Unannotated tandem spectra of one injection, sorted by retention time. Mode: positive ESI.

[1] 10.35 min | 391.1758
[104.0246,1]  [122.0718,1]  [148.0483,1]  [149.0272,1]  [189.0924,1]  [196.0726,1]
[203.0191,1]  [285.1706,1]  [303.1816,1]  [391.1754,100]

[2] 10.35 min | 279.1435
[103.0218,100]  [133.0125,47]  [135.0108,17]  [147.0467,93]  [149.0234,87]  [149.0443,27]
[151.0224,88]  [152.0221,15]  [169.0346,39]  [189.0919,32]

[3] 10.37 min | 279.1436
[103.0213,65]  [133.0126,44]  [147.0468,100]  [148.0519,14]  [149.0228,90]  [149.0444,24]
[151.0246,48]  [167.0527,15]  [169.0345,44]  [189.0936,18]

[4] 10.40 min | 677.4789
[185.0810,6]  [272.1297,7]  [303.1767,12]  [355.1765,6]  [358.1722,7]  [383.1703,7]
[429.9354,7]  [459.8925,7]  [488.7513,7]  [677.4756,100]

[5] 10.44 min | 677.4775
[155.0116,10]  [156.0925,9]  [184.0710,12]  [288.3486,9]  [354.0873,10]  [382.1516,12]
[407.0722,9]  [506.1607,10]  [675.1594,10]  [677.4793,100]

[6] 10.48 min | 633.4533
[303.1803,12]  [304.1883,9]  [307.0900,8]  [332.2181,9]  [353.1716,8]  [376.8699,11]
[389.1873,9]  [424.5205,9]  [615.7614,11]  [633.4522,100]

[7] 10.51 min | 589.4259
[181.0283,7]  [297.0817,10]  [304.9307,9]  [311.1419,8]  [331.2131,7]  [343.8208,7]
[455.9751,8]  [497.1499,7]  [558.0154,8]  [589.4265,100]

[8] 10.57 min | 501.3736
[107.0858,8]  [150.9380,7]  [155.9957,7]  [161.0509,7]  [209.0880,12]  [283.2588,8]
[295.7982,8]  [337.2074,8]  [340.0458,7]  [501.3759,100]

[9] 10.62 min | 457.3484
[164.9413,5]  [168.1452,6]  [169.0296,5]  [179.0147,5]  [217.1578,5]  [230.0565,5]
[236.1228,5]  [309.8971,5]  [325.7574,5]  [457.3484,100]

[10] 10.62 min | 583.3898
[105.0714,9]  [115.0770,10]  [153.0873,8]  [258.9434,8]  [267.1576,8]  [447.2868,11]
[545.8618,9]  [558.0173,19]  [581.8187,9]  [583.3882,100]

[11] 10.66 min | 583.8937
[125.9900,17]  [310.1666,17]  [339.2254,15]  [390.2495,17]  [393.9722,17]  [403.7985,16]
[456.0177,15]  [475.9883,18]  [558.0184,27]  [583.8895,100]

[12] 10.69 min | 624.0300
[477.9880,6]  [540.0034,13]  [558.0140,4]  [622.0284,100]

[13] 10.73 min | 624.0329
[477.9876,5]  [540.0054,13]  [622.0290,100]

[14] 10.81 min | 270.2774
[101.8787,15]  [102.0955,15]  [121.1074,15]  [132.9075,19]  [161.0972,14]  [199.1070,14]
[201.1613,18]  [229.1949,13]  [258.2080,15]  [270.2778,100]

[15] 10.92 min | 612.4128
[169.0227,11]  [184.8848,11]  [234.1720,10]  [284.8188,11]  [308.2232,13]  [312.1476,10]
[325.7645,10]  [547.7396,11]  [606.4597,10]  [612.4138,100]

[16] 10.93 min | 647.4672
[163.0576,13]  [175.1344,10]  [331.2189,10]  [376.2990,10]  [464.9880,11]  [508.2246,15]
[509.7449,10]  [544.8080,11]  [644.0051,19]  [647.4702,100]

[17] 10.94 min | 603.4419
[157.1054,9]  [196.8695,8]  [325.2369,11]  [389.2432,12]  [445.2745,9]  [447.2864,21]
[494.2335,8]  [505.3332,23]  [563.3851,9]  [603.4416,100]

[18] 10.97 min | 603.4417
[132.9969,8]  [175.1354,9]  [217.1094,8]  [313.1963,8]  [326.1521,8]  [331.2026,10]
[365.7738,9]  [505.3344,12]  [564.3743,11]  [603.4424,100]

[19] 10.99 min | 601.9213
[117.0907,54]  [148.1209,47]  [187.1077,54]  [268.1169,45]  [273.0377,50]  [331.2082,54]
[389.2465,46]  [390.2432,100]  [449.3125,54]  [506.3322,50]

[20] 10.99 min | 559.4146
[188.9984,7]  [222.9577,8]  [249.0472,7]  [301.2071,10]  [304.7711,7]  [307.1946,9]
[348.8703,8]  [365.9069,7]  [412.1171,7]  [559.4171,100]

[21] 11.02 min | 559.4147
[301.1418,7]  [311.7509,7]  [322.2973,7]  [360.8370,8]  [363.2841,7]  [404.2379,7]
[419.1968,7]  [435.1030,8]  [504.3469,7]  [559.4149,100]

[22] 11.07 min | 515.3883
[187.0006,8]  [194.9942,8]  [249.0817,8]  [298.1687,9]  [310.8319,9]  [315.0162,8]
[380.8122,8]  [381.0877,8]  [435.7085,9]  [515.3884,100]

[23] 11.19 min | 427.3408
[127.9792,11]  [145.9540,12]  [159.0016,12]  [189.9998,12]  [193.0091,13]  [198.0231,14]
[201.0442,15]  [208.1231,12]  [303.1768,13]  [427.3372,100]

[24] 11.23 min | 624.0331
[477.9884,6]  [540.0056,15]  [558.0163,4]  [622.0287,100]

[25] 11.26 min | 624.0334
[477.9885,5]  [540.0053,13]  [558.0150,5]  [622.0291,100]

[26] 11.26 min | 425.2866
[127.0767,5]  [142.9986,4]  [158.0531,5]  [233.9044,7]  [249.1444,4]  [313.2029,5]
[331.2124,8]  [342.2414,5]  [343.1945,5]  [425.2851,100]

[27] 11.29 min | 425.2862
[91.0516,6]  [132.1020,6]  [154.9992,6]  [217.0902,5]  [295.1937,6]  [296.1906,11]
[313.2073,14]  [331.2111,7]  [347.8312,6]  [425.2858,100]

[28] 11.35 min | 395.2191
[156.9788,68]  [158.9954,56]  [170.9942,84]  [173.0093,95]  [174.9890,100]  [184.9847,49]
[185.0105,71]  [189.0050,84]  [199.0002,55]  [331.1750,44]

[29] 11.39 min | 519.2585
[97.9430,7]  [129.1149,7]  [197.9783,7]  [363.1676,13]  [409.1790,15]  [412.1089,8]
[444.9138,8]  [503.2225,8]  [506.5410,7]  [519.2587,100]

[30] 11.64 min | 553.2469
[162.9014,7]  [190.9002,8]  [234.0203,8]  [252.9114,7]  [261.0944,8]  [276.1607,7]
[294.2283,9]  [326.1849,8]  [495.6759,7]  [553.2460,100]

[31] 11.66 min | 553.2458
[184.9839,8]  [219.8376,12]  [220.8851,9]  [233.0785,9]  [303.7520,8]  [313.0827,8]
[313.1953,13]  [342.4183,8]  [435.2154,8]  [553.2474,100]

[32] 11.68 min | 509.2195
[166.0897,2]  [195.0649,2]  [208.0290,2]  [213.2070,2]  [233.1275,2]  [255.2274,2]
[265.9992,2]  [332.7477,2]  [344.3263,2]  [509.2199,100]

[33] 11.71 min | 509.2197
[173.0941,2]  [192.0248,2]  [226.9259,2]  [297.7986,2]  [312.7839,2]  [326.1704,2]
[376.0450,2]  [389.0257,2]  [468.3293,2]  [509.2203,100]

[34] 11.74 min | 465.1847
[93.0639,6]  [147.0460,6]  [147.0773,7]  [151.1966,6]  [169.9615,6]  [216.8901,7]
[267.7603,6]  [341.1676,8]  [351.1842,6]  [465.1851,100]

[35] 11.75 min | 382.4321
[163.1492,13]  [184.8829,26]  [204.9117,12]  [214.1529,16]  [214.2495,13]  [280.9454,13]
[307.9173,13]  [311.0680,13]  [338.3314,15]  [382.4334,100]

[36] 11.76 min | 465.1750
[121.1002,2]  [135.1109,1]  [153.0145,2]  [189.0846,5]  [204.8672,1]  [339.1719,2]
[387.3055,1]  [442.7722,1]  [463.2889,2]  [465.1743,100]

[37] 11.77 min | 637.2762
[147.1107,13]  [337.0089,39]  [393.0682,39]  [469.0961,8]  [525.1566,42]  [526.1576,10]
[581.2162,100]  [582.2186,35]  [583.2206,7]  [637.2753,30]

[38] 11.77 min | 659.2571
[147.0739,5]  [165.1080,4]  [186.0373,4]  [391.1407,5]  [461.1276,4]  [520.2380,5]
[616.1551,4]  [639.3267,5]  [644.9025,5]  [659.2563,100]

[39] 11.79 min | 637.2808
[147.1109,15]  [337.0093,44]  [393.0714,53]  [394.0775,13]  [469.1008,14]  [525.1592,41]
[526.1613,14]  [581.2209,100]  [582.2238,36]  [637.2798,31]

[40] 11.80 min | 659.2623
[175.1362,5]  [186.1172,5]  [233.1630,8]  [240.0434,6]  [366.3466,6]  [474.3539,6]
[519.2582,6]  [583.2167,6]  [616.1494,6]  [659.2637,100]

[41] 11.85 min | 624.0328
[477.9876,5]  [540.0045,11]  [558.0148,5]  [622.0289,100]

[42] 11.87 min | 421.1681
[97.9706,6]  [147.0416,6]  [150.9796,5]  [155.0093,6]  [174.9880,9]  [184.8879,7]
[185.0839,7]  [194.0573,6]  [231.2128,6]  [421.1670,100]

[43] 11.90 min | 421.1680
[117.9607,7]  [145.0670,8]  [146.9813,7]  [159.9984,8]  [184.8932,7]  [276.0415,8]
[276.0844,8]  [302.9002,8]  [372.9827,11]  [421.1684,100]

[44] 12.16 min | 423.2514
[158.9935,48]  [170.9941,51]  [173.0105,66]  [174.9889,100]  [184.9849,33]  [185.0111,38]
[187.0246,31]  [189.0036,70]  [195.0682,41]  [341.1954,32]

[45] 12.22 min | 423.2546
[158.9966,50]  [167.0388,45]  [170.9958,62]  [173.0109,100]  [174.9916,59]  [181.0522,53]
[185.0108,61]  [189.0061,82]  [199.0259,43]  [341.1991,63]

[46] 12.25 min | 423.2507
[116.9712,36]  [153.0171,42]  [158.9945,38]  [170.9947,100]  [174.9900,61]  [185.0089,75]
[187.0273,36]  [223.0996,34]  [341.1952,55]  [359.2073,51]

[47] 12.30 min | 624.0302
[477.9859,5]  [540.0023,12]  [622.0261,100]

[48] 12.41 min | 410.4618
[138.9811,11]  [168.0361,12]  [197.0078,11]  [213.0010,13]  [242.2771,12]  [281.0849,10]
[309.1423,11]  [373.2321,10]  [398.4119,10]  [410.4616,100]

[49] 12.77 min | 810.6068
[146.9848,10]  [184.0748,100]  [185.0755,12]  [393.2986,13]  [393.3728,7]  [625.5189,10]
[626.5217,12]  [749.5054,8]  [751.5096,8]  [808.5872,10]

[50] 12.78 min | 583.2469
[147.0508,6]  [162.9153,3]  [190.8996,4]  [246.9815,3]  [290.0305,4]  [311.3167,3]
[413.9772,4]  [558.0148,9]  [564.7129,3]  [583.2467,100]

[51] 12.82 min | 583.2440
[168.0102,6]  [308.2330,7]  [413.2717,6]  [455.9752,6]  [493.9951,8]  [495.1047,11]
[558.0220,16]  [580.4392,6]  [581.5110,7]  [583.2433,100]

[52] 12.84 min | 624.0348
[477.9900,4]  [540.0067,13]  [622.0309,100]

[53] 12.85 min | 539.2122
[164.9340,2]  [175.1482,2]  [180.0380,2]  [259.8149,2]  [342.7429,2]  [364.8559,2]
[468.8767,2]  [537.1030,2]  [537.6145,2]  [539.2141,100]

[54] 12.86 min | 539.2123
[147.1138,2]  [201.0217,2]  [240.8808,2]  [330.9547,2]  [356.9657,2]  [395.0585,2]
[495.3166,2]  [534.9150,2]  [536.6023,2]  [539.2128,100]

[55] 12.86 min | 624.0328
[393.9694,4]  [477.9870,6]  [540.0047,13]  [622.0284,100]

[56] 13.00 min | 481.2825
[188.9055,13]  [226.0043,13]  [349.1748,12]  [390.0256,13]  [454.0798,12]  [473.6866,12]
[476.1731,12]  [479.2229,20]  [479.3169,12]  [481.2815,100]

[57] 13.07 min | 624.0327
[540.0041,12]  [622.0290,100]

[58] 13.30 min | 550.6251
[182.9051,7]  [298.3402,11]  [342.3037,7]  [382.3652,7]  [437.2988,7]  [471.4350,7]
[493.9946,7]  [509.3945,8]  [548.3813,8]  [550.6243,100]

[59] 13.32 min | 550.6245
[132.1133,8]  [162.9190,8]  [190.9021,8]  [226.9911,8]  [261.1803,8]  [264.2636,9]
[298.3515,11]  [312.7654,8]  [323.1395,9]  [550.6264,100]

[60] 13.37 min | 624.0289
[477.9844,6]  [540.0021,15]  [558.0120,4]  [622.0255,100]

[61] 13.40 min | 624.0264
[477.9854,5]  [540.0023,13]  [622.0249,100]

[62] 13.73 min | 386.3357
[139.1109,8]  [149.1463,11]  [152.1373,8]  [163.1517,8]  [184.8831,14]  [233.2297,8]
[251.9095,8]  [260.0827,10]  [310.8205,8]  [386.3343,100]

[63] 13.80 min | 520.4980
[163.1260,9]  [184.9726,11]  [190.8955,15]  [217.0078,11]  [264.2624,100]  [265.2687,23]
[270.1505,9]  [280.1305,11]  [351.2410,18]  [520.4915,9]

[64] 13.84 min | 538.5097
[135.1143,4]  [252.2636,13]  [264.2632,100]  [265.2667,25]  [266.2693,7]  [282.2750,22]
[327.2173,5]  [536.3339,6]

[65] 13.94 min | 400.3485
[140.9025,8]  [167.0048,9]  [172.1218,14]  [230.0251,8]  [333.3542,8]  [354.1595,8]
[356.2912,9]  [378.0486,8]  [385.3212,9]  [400.3475,100]

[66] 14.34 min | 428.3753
[50.0587,9]  [102.0407,9]  [190.9178,10]  [226.9424,12]  [257.1837,10]  [295.1655,10]
[313.1307,10]  [327.2245,13]  [373.2226,11]  [428.3765,100]

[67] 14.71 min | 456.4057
[138.9075,7]  [169.0595,6]  [176.0569,6]  [182.8842,6]  [252.9611,7]  [286.1949,8]
[289.9667,7]  [327.2103,7]  [454.4238,10]  [456.4045,100]

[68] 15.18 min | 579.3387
[127.8752,12]  [162.0480,9]  [174.9887,10]  [216.9117,8]  [246.1051,9]  [284.9134,9]
[328.2198,8]  [411.1566,13]  [577.3328,9]  [579.3359,100]

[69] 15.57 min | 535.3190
[162.0511,13]  [184.8944,12]  [280.1037,13]  [290.9792,12]  [301.2038,16]  [317.1634,16]
[323.8857,12]  [363.7872,18]  [368.2052,11]  [535.3217,100]

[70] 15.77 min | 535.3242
[179.1724,12]  [192.9989,12]  [198.8639,16]  [233.0858,13]  [239.0221,12]  [240.0619,14]
[255.0027,23]  [255.0694,16]  [268.9420,12]  [535.3251,100]

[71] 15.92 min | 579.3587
[158.9642,15]  [183.1035,12]  [225.0188,12]  [327.2291,27]  [328.2357,17]  [344.2350,13]
[373.2371,25]  [374.2556,14]  [514.1266,12]  [579.3528,100]

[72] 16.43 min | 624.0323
[477.9883,5]  [540.0048,12]  [558.0158,4]  [622.0292,100]

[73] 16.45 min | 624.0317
[477.9887,4]  [540.0048,12]  [622.0289,100]

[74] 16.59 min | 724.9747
[583.0151,20]  [602.0351,24]  [661.9429,17]  [681.9587,25]  [683.9432,24]  [701.9563,100]
[702.1099,16]  [703.9631,29]  [711.9516,20]  [713.9550,25]

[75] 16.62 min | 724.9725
[522.9194,32]  [566.9976,22]  [582.0176,24]  [637.9675,21]  [683.9531,21]  [701.9586,100]
[702.9634,18]  [703.0192,19]  [703.9597,47]  [713.9570,18]

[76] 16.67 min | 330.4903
[156.8676,24]  [172.8615,49]  [190.8722,100]  [200.8681,25]  [208.8819,46]  [226.8934,47]
[246.8612,30]  [254.8872,36]  [264.8707,34]  [282.8817,27]

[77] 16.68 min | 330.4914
[172.8604,43]  [190.8716,100]  [201.8673,16]  [202.8708,19]  [208.8816,56]  [226.8927,32]
[246.8629,23]  [254.8882,16]  [264.8708,30]  [282.8795,38]

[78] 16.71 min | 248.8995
[112.9670,9]  [115.9593,100]  [124.0842,12]  [132.9679,9]  [133.9698,14]  [148.0870,12]
[156.8884,10]  [158.9262,12]  [189.1238,12]  [245.8044,9]

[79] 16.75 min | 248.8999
[82.0722,13]  [111.9699,11]  [113.9643,16]  [115.9586,100]  [124.0868,30]  [133.9682,25]
[156.8920,19]  [174.9012,11]  [217.0753,13]  [225.0397,12]

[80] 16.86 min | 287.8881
[128.8692,26]  [162.8755,19]  [172.8631,68]  [174.8972,18]  [180.8876,28]  [189.8740,31]
[190.8707,100]  [200.8667,21]  [208.8808,81]  [226.8935,70]

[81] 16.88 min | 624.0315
[477.9871,4]  [540.0042,11]  [558.0142,4]  [622.0287,100]

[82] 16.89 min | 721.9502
[100.0808,11]  [113.9833,11]  [152.0541,13]  [305.2459,10]  [336.7967,10]  [456.8447,11]
[602.0027,11]  [681.9556,12]  [701.9591,100]  [702.9624,13]

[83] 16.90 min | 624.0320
[477.9872,4]  [540.0045,11]  [558.0150,4]  [622.0287,100]

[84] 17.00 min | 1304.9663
[681.9535,6]  [683.9475,18]  [684.9656,7]  [685.9489,7]  [701.9581,100]  [702.9573,13]
[703.9595,41]  [704.9573,10]  [711.9501,11]  [1304.9666,10]

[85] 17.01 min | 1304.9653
[622.0312,7]  [681.9474,9]  [683.9478,14]  [685.9526,8]  [701.9582,100]  [702.9670,12]
[703.9532,37]  [711.9515,12]  [713.9546,8]  [1304.9691,8]

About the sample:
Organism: Homo sapiens
Acquired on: maXis
Material: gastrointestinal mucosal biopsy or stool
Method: aqueous extract, maXis
Title: Human dataset
